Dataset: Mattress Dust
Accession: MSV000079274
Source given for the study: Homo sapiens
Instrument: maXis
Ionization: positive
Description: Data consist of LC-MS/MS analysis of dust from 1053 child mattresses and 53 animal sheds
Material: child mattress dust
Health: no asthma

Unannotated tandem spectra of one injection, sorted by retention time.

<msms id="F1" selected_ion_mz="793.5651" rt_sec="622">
<peak_mz>793.565</peak_mz>
<h>100</h>
</msms>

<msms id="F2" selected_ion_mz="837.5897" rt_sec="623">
<peak_mz>837.590</peak_mz>
<h>100</h>
</msms>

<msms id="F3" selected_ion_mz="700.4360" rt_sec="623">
<peak_mz>133.087 144.079 166.088 177.110 210.117 243.118 700.435</peak_mz>
<h>6 8 10 6 7 7 100</h>
</msms>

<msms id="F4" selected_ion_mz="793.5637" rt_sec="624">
<peak_mz>793.565</peak_mz>
<h>100</h>
</msms>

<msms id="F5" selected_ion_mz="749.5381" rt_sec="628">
<peak_mz>267.269 341.304 388.271 393.298 747.524 749.538</peak_mz>
<h>3 5 2 3 3 100</h>
</msms>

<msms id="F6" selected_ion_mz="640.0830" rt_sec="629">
<peak_mz>117.089 133.086 144.075 166.089 177.111 188.103 221.138 289.164 333.186 377.216</peak_mz>
<h>18 91 68 32 100 25 22 19 19 29</h>
</msms>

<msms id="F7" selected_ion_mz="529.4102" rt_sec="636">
<peak_mz>529.410</peak_mz>
<h>100</h>
</msms>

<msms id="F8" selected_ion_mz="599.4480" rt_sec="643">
<peak_mz>135.044 173.130 269.118 597.431 599.449</peak_mz>
<h>23 7 11 7 100</h>
</msms>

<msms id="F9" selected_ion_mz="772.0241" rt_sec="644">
<peak_mz>133.086 144.076 166.090 177.112 188.103 221.139 333.188 336.255 397.326 772.030</peak_mz>
<h>100 64 76 58 49 47 35 35 40 35</h>
</msms>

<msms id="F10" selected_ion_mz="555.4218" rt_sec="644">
<peak_mz>254.248 553.405 555.422</peak_mz>
<h>3 3 100</h>
</msms>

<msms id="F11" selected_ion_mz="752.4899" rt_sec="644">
<peak_mz>133.086 144.076 166.090 177.111 188.101 232.128 377.215 419.221 421.239 752.488</peak_mz>
<h>3 5 5 3 3 2 2 2 2 100</h>
</msms>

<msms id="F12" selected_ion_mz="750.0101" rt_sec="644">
<peak_mz>133.086 144.075 166.090 177.112 188.103 210.115 221.138 333.187 377.211 421.240</peak_mz>
<h>41 55 51 100 30 25 27 41 22 26</h>
</msms>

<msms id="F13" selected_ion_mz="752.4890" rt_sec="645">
<peak_mz>133.086 144.077 166.090 177.112 188.102 333.187 377.212 421.238 750.517 752.489</peak_mz>
<h>4 4 3 5 3 2 2 2 2 100</h>
</msms>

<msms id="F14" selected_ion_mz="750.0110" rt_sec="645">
<peak_mz>133.086 144.077 166.089 177.112 188.102 221.139 375.197 377.216 421.240 747.517</peak_mz>
<h>100 59 56 71 44 33 25 41 24 27</h>
</msms>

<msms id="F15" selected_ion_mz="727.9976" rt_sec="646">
<peak_mz>133.086 144.076 166.089 177.112 188.102 221.139 333.188 377.219 421.242 657.361</peak_mz>
<h>100 64 43 67 33 31 22 61 32 20</h>
</msms>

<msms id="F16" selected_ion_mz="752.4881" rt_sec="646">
<peak_mz>133.085 144.076 166.086 177.112 188.102 333.185 377.214 749.514 750.539 752.489</peak_mz>
<h>4 6 3 3 4 3 3 2 2 100</h>
</msms>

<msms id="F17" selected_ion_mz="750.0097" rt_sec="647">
<peak_mz>133.085 144.075 166.089 177.111 184.078 210.112 747.523</peak_mz>
<h>47 28 18 35 11 14 100</h>
</msms>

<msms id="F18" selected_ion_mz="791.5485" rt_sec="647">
<peak_mz>133.086 184.073 311.302 708.464 708.963 709.466 789.528 791.548</peak_mz>
<h>4 7 4 15 10 10 12 100</h>
</msms>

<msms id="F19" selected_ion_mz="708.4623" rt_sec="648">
<peak_mz>133.086 144.076 166.089 177.113 188.102 221.135 333.187 377.212 421.242 708.463</peak_mz>
<h>4 2 3 2 2 1 1 2 1 100</h>
</msms>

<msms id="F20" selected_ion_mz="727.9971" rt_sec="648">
<peak_mz>133.086 144.076 166.089 177.112 188.102 210.117 221.138 377.212 419.226 421.243</peak_mz>
<h>73 100 56 75 22 32 30 27 25 22</h>
</msms>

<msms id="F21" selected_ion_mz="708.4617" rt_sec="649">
<peak_mz>133.085 144.075 166.090 177.111 188.103 210.114 377.213 705.509 706.513 708.462</peak_mz>
<h>4 3 2 3 2 1 2 3 2 100</h>
</msms>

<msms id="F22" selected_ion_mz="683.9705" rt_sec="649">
<peak_mz>133.085 144.076 166.089 177.113 188.101 210.115 221.137 311.293 333.189 377.215</peak_mz>
<h>91 83 100 90 65 36 39 44 37 44</h>
</msms>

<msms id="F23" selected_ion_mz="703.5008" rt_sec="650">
<peak_mz>133.086 144.076 166.090 175.092 177.111 188.103 221.140 377.215 421.238 703.495</peak_mz>
<h>9 6 7 2 8 4 3 5 2 100</h>
</msms>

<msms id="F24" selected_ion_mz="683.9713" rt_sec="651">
<peak_mz>133.085 144.076 166.089 177.112 188.103 221.139 333.188 377.214 421.239 465.271</peak_mz>
<h>70 100 57 76 24 41 34 31 21 20</h>
</msms>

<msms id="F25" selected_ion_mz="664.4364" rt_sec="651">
<peak_mz>133.086 144.076 177.113 178.116 283.263 333.185 377.212 661.478 662.483 664.436</peak_mz>
<h>4 4 4 1 1 2 1 3 2 100</h>
</msms>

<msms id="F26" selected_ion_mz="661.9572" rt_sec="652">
<peak_mz>133.085 144.077 166.090 177.112 188.104 210.115 221.138 333.185 377.214 659.469</peak_mz>
<h>24 16 14 17 8 5 9 9 9 100</h>
</msms>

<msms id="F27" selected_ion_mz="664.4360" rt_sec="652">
<peak_mz>133.085 144.077 166.089 177.111 188.102 333.186 377.214 661.479 662.476 664.437</peak_mz>
<h>5 4 3 2 1 2 1 3 1 100</h>
</msms>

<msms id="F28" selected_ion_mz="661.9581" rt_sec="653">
<peak_mz>133.086 144.076 166.090 177.112 188.103 210.117 333.191 377.214 421.242 659.469</peak_mz>
<h>22 23 11 21 8 7 10 11 7 100</h>
</msms>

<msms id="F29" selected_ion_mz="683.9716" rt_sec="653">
<peak_mz>133.085 144.077 166.087 177.114 215.127 642.420 642.926</peak_mz>
<h>100 73 54 78 85 53 51</h>
</msms>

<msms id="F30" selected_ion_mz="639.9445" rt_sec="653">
<peak_mz>124.081 133.086 144.076 166.089 177.112 221.138 311.294 333.189 377.215 421.239</peak_mz>
<h>30 98 100 58 96 58 28 50 43 44</h>
</msms>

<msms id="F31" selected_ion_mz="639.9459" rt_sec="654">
<peak_mz>133.085 144.077 166.090 177.111 188.103 210.114 221.138 333.189 377.216 421.239</peak_mz>
<h>88 73 49 100 34 27 30 35 31 30</h>
</msms>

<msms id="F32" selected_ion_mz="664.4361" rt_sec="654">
<peak_mz>133.086 144.076 166.089 177.112 210.117 377.216 421.242 661.486 662.491 664.437</peak_mz>
<h>5 5 2 3 2 2 2 6 3 100</h>
</msms>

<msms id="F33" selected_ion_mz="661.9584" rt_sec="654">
<peak_mz>133.086 144.077 166.090 177.111 188.104 283.260 377.214 657.378 659.469</peak_mz>
<h>40 27 16 32 24 22 28 16 100</h>
</msms>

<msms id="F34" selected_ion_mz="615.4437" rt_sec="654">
<peak_mz>133.084 144.079 166.089 177.113 312.303 615.443</peak_mz>
<h>4 4 3 1 1 100</h>
</msms>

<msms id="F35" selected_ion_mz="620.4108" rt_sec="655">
<peak_mz>133.085 144.075 166.091 177.111 188.103 333.189 613.346 617.453 618.459 620.411</peak_mz>
<h>3 3 2 3 3 1 2 3 2 100</h>
</msms>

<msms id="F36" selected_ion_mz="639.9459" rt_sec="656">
<peak_mz>133.085 144.077 166.089 177.113 188.103 215.129 333.190 377.214 421.242 487.327</peak_mz>
<h>92 79 44 100 28 28 29 29 21 24</h>
</msms>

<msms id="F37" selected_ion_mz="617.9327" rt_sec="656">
<peak_mz>133.086 144.077 166.090 177.112 188.102 221.137 377.215 421.243 613.339 615.445</peak_mz>
<h>69 32 22 46 17 22 24 17 18 100</h>
</msms>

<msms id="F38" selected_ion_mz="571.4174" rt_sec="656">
<peak_mz>121.040 557.433 569.439 571.417</peak_mz>
<h>5 7 2 100</h>
</msms>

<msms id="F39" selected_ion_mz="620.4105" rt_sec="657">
<peak_mz>133.086 144.076 166.091 177.112 333.189 377.216 421.239 463.247 617.463 620.410</peak_mz>
<h>4 4 3 3 2 2 2 1 2 100</h>
</msms>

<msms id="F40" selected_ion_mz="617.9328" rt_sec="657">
<peak_mz>133.086 144.075 166.090 177.113 188.102 221.138 333.186 377.213 613.337 615.446</peak_mz>
<h>82 43 49 72 38 60 44 47 32 100</h>
</msms>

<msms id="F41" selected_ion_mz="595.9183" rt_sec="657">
<peak_mz>133.086 144.076 166.089 177.112 188.100 221.138 333.188 377.214 421.240 485.346</peak_mz>
<h>80 100 47 76 35 26 35 31 41 24</h>
</msms>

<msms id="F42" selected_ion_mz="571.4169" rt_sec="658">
<peak_mz>557.423 571.418</peak_mz>
<h>5 100</h>
</msms>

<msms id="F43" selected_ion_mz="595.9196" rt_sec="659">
<peak_mz>133.085 144.077 166.089 177.112 215.129 221.135 333.186 377.216 421.240 507.278</peak_mz>
<h>100 63 40 50 20 26 25 27 23 22</h>
</msms>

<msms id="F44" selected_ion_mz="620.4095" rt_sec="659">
<peak_mz>144.073 269.245 299.199 617.459 618.470 620.409</peak_mz>
<h>4 5 5 7 8 100</h>
</msms>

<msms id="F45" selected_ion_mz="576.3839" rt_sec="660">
<peak_mz>133.086 144.075 166.090 177.112 333.188 377.215 421.241 525.284 573.431 576.385</peak_mz>
<h>3 4 3 3 2 2 2 1 2 100</h>
</msms>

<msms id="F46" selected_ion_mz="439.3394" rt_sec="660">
<peak_mz>438.505 439.339</peak_mz>
<h>6 100</h>
</msms>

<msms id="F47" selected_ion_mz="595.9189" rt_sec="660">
<peak_mz>133.087 144.076 166.090 177.113 221.141 377.216 421.234</peak_mz>
<h>100 73 49 98 42 44 43</h>
</msms>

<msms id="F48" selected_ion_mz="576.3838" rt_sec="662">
<peak_mz>133.086 144.076 166.089 177.112 377.216 378.223 421.239 569.315 573.433 576.383</peak_mz>
<h>5 5 2 4 2 2 2 2 2 100</h>
</msms>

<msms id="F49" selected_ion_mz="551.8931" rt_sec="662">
<peak_mz>133.086 144.077 166.090 177.112 188.102 333.189 377.215 421.241 431.265 525.286</peak_mz>
<h>97 62 30 100 30 34 53 33 26 42</h>
</msms>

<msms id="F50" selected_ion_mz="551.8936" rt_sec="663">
<peak_mz>133.086 144.075 166.088 177.111 221.140 377.213 419.228 421.240 431.265 525.286</peak_mz>
<h>100 40 31 52 47 35 36 41 23 27</h>
</msms>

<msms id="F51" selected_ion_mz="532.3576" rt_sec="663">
<peak_mz>133.085 144.076 177.113 215.125 333.191 377.212 421.241 525.282 530.413 532.358</peak_mz>
<h>4 3 4 3 3 4 3 4 3 100</h>
</msms>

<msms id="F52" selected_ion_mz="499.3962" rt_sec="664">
<peak_mz>142.938 497.375 499.397</peak_mz>
<h>4 3 100</h>
</msms>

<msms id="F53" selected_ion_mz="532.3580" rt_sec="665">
<peak_mz>133.085 144.077 166.089 177.110 221.139 333.187 377.216 421.243 525.285 532.357</peak_mz>
<h>4 3 4 4 2 2 4 2 4 100</h>
</msms>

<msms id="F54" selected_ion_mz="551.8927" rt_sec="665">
<peak_mz>133.087 144.074 177.111 333.187 431.267 433.261</peak_mz>
<h>56 100 39 40 37 41</h>
</msms>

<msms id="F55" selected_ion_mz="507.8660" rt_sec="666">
<peak_mz>133.085 144.077 166.089 177.111 188.102 221.140 333.186 377.215 421.239 481.260</peak_mz>
<h>74 100 45 88 35 25 33 38 30 35</h>
</msms>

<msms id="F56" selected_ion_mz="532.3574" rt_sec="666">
<peak_mz>133.085 177.114 188.102 481.264 525.282 530.410 532.356</peak_mz>
<h>4 3 3 3 4 4 100</h>
</msms>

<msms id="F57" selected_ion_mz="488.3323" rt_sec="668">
<peak_mz>133.087 144.076 177.111 215.125 377.213 437.232 481.261 485.377 486.381 488.331</peak_mz>
<h>3 4 5 3 4 3 7 5 3 100</h>
</msms>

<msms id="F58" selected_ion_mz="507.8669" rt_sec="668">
<peak_mz>133.084 144.075 177.112 333.185 377.212</peak_mz>
<h>100 87 65 62 69</h>
</msms>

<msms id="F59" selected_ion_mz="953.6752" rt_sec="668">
<peak_mz>950.730 953.674</peak_mz>
<h>1 100</h>
</msms>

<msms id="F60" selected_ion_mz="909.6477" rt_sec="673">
<peak_mz>909.646</peak_mz>
<h>100</h>
</msms>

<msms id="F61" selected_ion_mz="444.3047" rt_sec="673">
<peak_mz>437.236 444.309</peak_mz>
<h>26 100</h>
</msms>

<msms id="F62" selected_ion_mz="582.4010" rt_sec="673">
<peak_mz>173.153 282.279 582.402</peak_mz>
<h>4 3 100</h>
</msms>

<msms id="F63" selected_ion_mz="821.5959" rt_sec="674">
<peak_mz>133.086 821.597</peak_mz>
<h>1 100</h>
</msms>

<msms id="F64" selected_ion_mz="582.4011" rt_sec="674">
<peak_mz>143.107 173.157 582.401</peak_mz>
<h>5 4 100</h>
</msms>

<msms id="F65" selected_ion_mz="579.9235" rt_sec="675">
<peak_mz>173.152</peak_mz>
<h>100</h>
</msms>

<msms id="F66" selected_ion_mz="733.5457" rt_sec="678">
<peak_mz>733.546</peak_mz>
<h>100</h>
</msms>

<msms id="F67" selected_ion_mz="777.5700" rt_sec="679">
<peak_mz>133.085 134.088 184.071 777.569</peak_mz>
<h>1 1 1 100</h>
</msms>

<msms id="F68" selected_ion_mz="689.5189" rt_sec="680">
<peak_mz>689.520</peak_mz>
<h>100</h>
</msms>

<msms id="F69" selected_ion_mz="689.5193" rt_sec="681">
<peak_mz>689.519</peak_mz>
<h>100</h>
</msms>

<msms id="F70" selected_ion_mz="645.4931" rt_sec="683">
<peak_mz>645.412 645.493</peak_mz>
<h>1 100</h>
</msms>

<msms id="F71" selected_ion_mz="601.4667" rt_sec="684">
<peak_mz>601.467</peak_mz>
<h>100</h>
</msms>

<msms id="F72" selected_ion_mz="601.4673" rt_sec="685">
<peak_mz>601.467</peak_mz>
<h>100</h>
</msms>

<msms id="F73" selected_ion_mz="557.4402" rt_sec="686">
<peak_mz>557.441</peak_mz>
<h>100</h>
</msms>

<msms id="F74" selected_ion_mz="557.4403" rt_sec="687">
<peak_mz>557.371 557.441 557.878</peak_mz>
<h>1 100 1</h>
</msms>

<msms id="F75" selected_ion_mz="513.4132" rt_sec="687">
<peak_mz>513.414</peak_mz>
<h>100</h>
</msms>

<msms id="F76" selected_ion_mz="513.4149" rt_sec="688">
<peak_mz>513.348 513.415 513.836</peak_mz>
<h>1 100 1</h>
</msms>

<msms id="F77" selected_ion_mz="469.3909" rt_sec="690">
<peak_mz>469.333 469.389</peak_mz>
<h>1 100</h>
</msms>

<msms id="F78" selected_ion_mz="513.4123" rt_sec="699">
<peak_mz>443.306 511.395 513.412</peak_mz>
<h>1 10 100</h>
</msms>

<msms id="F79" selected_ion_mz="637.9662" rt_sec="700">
<peak_mz>115.108 133.088 173.155 177.112</peak_mz>
<h>62 75 100 53</h>
</msms>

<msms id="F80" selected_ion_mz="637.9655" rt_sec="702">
<peak_mz>115.111 117.090 133.084 173.154 175.134 185.133 231.199 233.176 445.303</peak_mz>
<h>45 26 39 100 25 30 50 33 28</h>
</msms>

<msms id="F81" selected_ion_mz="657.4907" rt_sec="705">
<peak_mz>603.531 657.490</peak_mz>
<h>5 100</h>
</msms>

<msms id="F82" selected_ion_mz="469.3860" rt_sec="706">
<peak_mz>466.532 467.370 467.538 469.386</peak_mz>
<h>3 37 4 100</h>
</msms>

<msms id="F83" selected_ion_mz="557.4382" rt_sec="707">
<peak_mz>555.424 557.439</peak_mz>
<h>18 100</h>
</msms>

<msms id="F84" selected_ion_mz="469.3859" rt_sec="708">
<peak_mz>466.535 467.368 467.537 469.386</peak_mz>
<h>4 19 3 100</h>
</msms>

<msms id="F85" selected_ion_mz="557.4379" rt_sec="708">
<peak_mz>555.420 557.439</peak_mz>
<h>17 100</h>
</msms>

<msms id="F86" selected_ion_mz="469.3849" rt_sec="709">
<peak_mz>466.529 467.370 467.536 469.384</peak_mz>
<h>3 10 6 100</h>
</msms>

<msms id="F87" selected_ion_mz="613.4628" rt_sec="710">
<peak_mz>611.443 611.923 613.463</peak_mz>
<h>7 4 100</h>
</msms>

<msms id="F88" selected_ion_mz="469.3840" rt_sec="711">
<peak_mz>466.536 467.366 469.385</peak_mz>
<h>5 12 100</h>
</msms>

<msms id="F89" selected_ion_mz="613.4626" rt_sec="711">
<peak_mz>611.414 611.452 613.463</peak_mz>
<h>5 6 100</h>
</msms>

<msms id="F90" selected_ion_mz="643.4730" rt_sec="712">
<peak_mz>309.275 640.440 640.934 641.443 641.945 643.474</peak_mz>
<h>5 10 5 5 4 100</h>
</msms>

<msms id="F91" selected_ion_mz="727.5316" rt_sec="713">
<peak_mz>216.129 725.580 727.531</peak_mz>
<h>5 7 100</h>
</msms>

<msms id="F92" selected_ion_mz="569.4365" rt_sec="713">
<peak_mz>383.332 384.330 567.426 569.437</peak_mz>
<h>13 3 5 100</h>
</msms>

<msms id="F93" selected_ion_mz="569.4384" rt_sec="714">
<peak_mz>383.329 569.439</peak_mz>
<h>4 100</h>
</msms>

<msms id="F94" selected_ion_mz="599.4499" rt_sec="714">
<peak_mz>269.247 596.459 597.461 599.449</peak_mz>
<h>2 3 4 100</h>
</msms>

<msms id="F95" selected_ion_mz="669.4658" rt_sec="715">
<peak_mz>173.152 667.508 669.466</peak_mz>
<h>4 5 100</h>
</msms>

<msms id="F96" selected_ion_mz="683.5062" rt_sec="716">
<peak_mz>681.524 683.506</peak_mz>
<h>6 100</h>
</msms>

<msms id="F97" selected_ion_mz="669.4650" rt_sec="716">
<peak_mz>173.154 667.512 669.466</peak_mz>
<h>5 3 100</h>
</msms>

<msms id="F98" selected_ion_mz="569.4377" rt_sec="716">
<peak_mz>568.892 569.438</peak_mz>
<h>4 100</h>
</msms>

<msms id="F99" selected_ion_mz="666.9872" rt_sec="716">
<peak_mz>117.090 173.153 174.155 214.158 231.194 664.558 665.483</peak_mz>
<h>33 100 20 25 33 28 27</h>
</msms>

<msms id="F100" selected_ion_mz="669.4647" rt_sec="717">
<peak_mz>173.153 231.196 667.516 669.465</peak_mz>
<h>4 2 2 100</h>
</msms>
